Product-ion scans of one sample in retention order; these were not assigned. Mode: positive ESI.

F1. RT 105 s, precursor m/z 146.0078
strong (>30%): 118.0648 117.0580 86.0027 95.0094
medium (5-30%): 134.9173 90.9480 125.0029 91.0538 104.0170 107.9920

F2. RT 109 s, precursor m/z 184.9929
strong (>30%): 123.9917 134.9198 114.9887
medium (5-30%): 152.9262 118.0609 79.0198 146.0608 115.9793 108.9584 153.9579

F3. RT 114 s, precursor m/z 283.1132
strong (>30%): 146.0606 188.0715 144.0829 118.0655 132.0803
medium (5-30%): 143.0718 170.0607 142.0607 84.9606 159.0927

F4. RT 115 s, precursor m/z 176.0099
strong (>30%): 95.0092 86.0032 116.0050
medium (5-30%): 104.0140 125.0106 76.9974 109.9881 84.9597 96.0062 77.9883

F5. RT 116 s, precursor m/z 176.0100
strong (>30%): 95.0090 116.0051 86.0039 76.9992
medium (5-30%): 125.0109 104.0141 96.0069 84.9617 106.9991 118.0023

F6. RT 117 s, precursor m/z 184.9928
strong (>30%): 134.9199 123.9920 79.0204 152.9283
medium (5-30%): 115.9775 149.9433 167.9530 123.9417 116.9692 124.9941

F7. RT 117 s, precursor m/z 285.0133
strong (>30%): 188.0704 118.0645 146.0592
medium (5-30%): 144.0792 189.0784 134.9779 162.9738 170.0629 84.9636 142.0646

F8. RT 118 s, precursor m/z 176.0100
strong (>30%): 86.0033 95.0091 76.9990 116.0068
medium (5-30%): 84.9609 104.0150 125.0131 88.0011 108.9950 117.9982

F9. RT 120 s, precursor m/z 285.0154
strong (>30%): 188.0712 188.9219 118.0655 147.0617 170.0618 152.9846 134.9801
medium (5-30%): 152.0602 130.0651 130.9654

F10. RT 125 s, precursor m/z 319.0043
strong (>30%): 84.9606
medium (5-30%): 162.9738 180.9867 102.9742 134.9799 154.9391 198.9955 240.9953 136.9315 152.9874

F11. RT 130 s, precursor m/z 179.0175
strong (>30%): 101.0029 95.0082 91.0528 134.9575
medium (5-30%): 79.0190 86.9978 95.0485 105.0451 119.0495 86.0048

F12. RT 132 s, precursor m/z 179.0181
strong (>30%): 101.0039
medium (5-30%): 105.0364 79.0217 91.0529 152.9642 84.9576 118.9972 77.9990 86.0036 108.9988

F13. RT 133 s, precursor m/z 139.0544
strong (>30%): 79.0215
medium (5-30%): 95.0078 86.0041 104.0140 121.0331 93.0452 79.0553 80.9754 92.0473 108.0406

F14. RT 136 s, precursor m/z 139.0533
strong (>30%): 79.0214
medium (5-30%): 121.0368 93.0441 95.0079 139.0506 116.0062 93.0270 120.0453
weak (<5%): 128.0283 81.0722

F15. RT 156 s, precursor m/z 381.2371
strong (>30%): 349.2112 381.2350 194.1161
medium (5-30%): 154.1241 193.1349 210.1096 208.1288 91.0545 168.1363 121.0414

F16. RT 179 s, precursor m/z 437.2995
strong (>30%): 405.2725 437.2986
medium (5-30%): 406.2750 168.1388
weak (<5%): 210.1090 96.0846 79.0555 81.0699 405.2263 154.1214

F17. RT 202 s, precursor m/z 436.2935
strong (>30%): 376.2600
medium (5-30%): 377.2640 292.2027 302.1873 209.1279 125.0707 275.1740 218.1288 293.1856 208.1441

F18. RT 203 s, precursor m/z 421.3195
strong (>30%): 376.2614
medium (5-30%): 377.2644 292.2029 302.1869 209.1301 275.1771 293.1899 125.0708 208.1446
weak (<5%): 394.2669

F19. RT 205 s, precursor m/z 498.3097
strong (>30%): 376.2592 123.0555
medium (5-30%): 377.2626 302.1874 209.1297 184.0729 292.2013 275.1743 293.1913 208.1452

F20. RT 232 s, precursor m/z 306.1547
strong (>30%): 91.0546 136.9286
medium (5-30%): 184.0715 143.0827 86.0987 80.0499 105.0434 118.9149 162.9480 82.0674

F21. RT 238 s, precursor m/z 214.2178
strong (>30%): 214.2176
medium (5-30%): 107.0833 109.0973 173.1267 196.2106 212.0631 79.0539 199.1100 77.0048 147.9864

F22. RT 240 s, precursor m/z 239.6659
strong (>30%): 167.0739 129.0557 143.0750 174.0803 218.1331 204.1212 137.0723 196.1033 182.0864 173.0724

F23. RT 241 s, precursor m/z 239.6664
strong (>30%): 218.1366 204.1203 181.0838 167.0768 143.0715 203.1155
medium (5-30%): 168.0778 157.0935 196.1067 173.0719

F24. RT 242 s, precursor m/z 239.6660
strong (>30%): 218.1349 181.0887 189.1006
medium (5-30%): 167.0730 161.0726 204.1232 106.0659 143.0745 174.0791 196.1042

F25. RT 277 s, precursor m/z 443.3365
strong (>30%): 443.3340
medium (5-30%): 209.0635 124.9984 123.0818 86.0994 91.0573 220.0051 285.1979 280.8850 383.9430

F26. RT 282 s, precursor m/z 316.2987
strong (>30%): 256.2634
medium (5-30%): 257.2683 88.0749 81.0701
weak (<5%): 102.0928 91.0547 186.9171 86.0612 258.2742 221.1649

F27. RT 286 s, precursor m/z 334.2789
strong (>30%): 79.0215 256.2645
medium (5-30%): 91.0539 131.0833 230.8628 257.2625 259.2054 184.0730 263.2519 90.9483

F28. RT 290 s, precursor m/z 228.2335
strong (>30%): 228.2345
medium (5-30%): 84.0785 88.0737 161.0026 125.9594 112.1228 158.0984 77.9453 102.0911 140.1347

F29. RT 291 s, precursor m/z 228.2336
strong (>30%): 228.2335
medium (5-30%): 81.0698 144.0081 210.2183 83.0878 116.9729 126.1337 98.0978 196.2103 219.8819

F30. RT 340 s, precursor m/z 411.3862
strong (>30%): 109.1010
medium (5-30%): 110.1040 81.0674 101.0710 79.0534 154.9478 374.7924 79.0203 95.0850 132.9891

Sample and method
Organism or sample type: Mus musculus
MS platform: maXis
Material: footpad tissue
Data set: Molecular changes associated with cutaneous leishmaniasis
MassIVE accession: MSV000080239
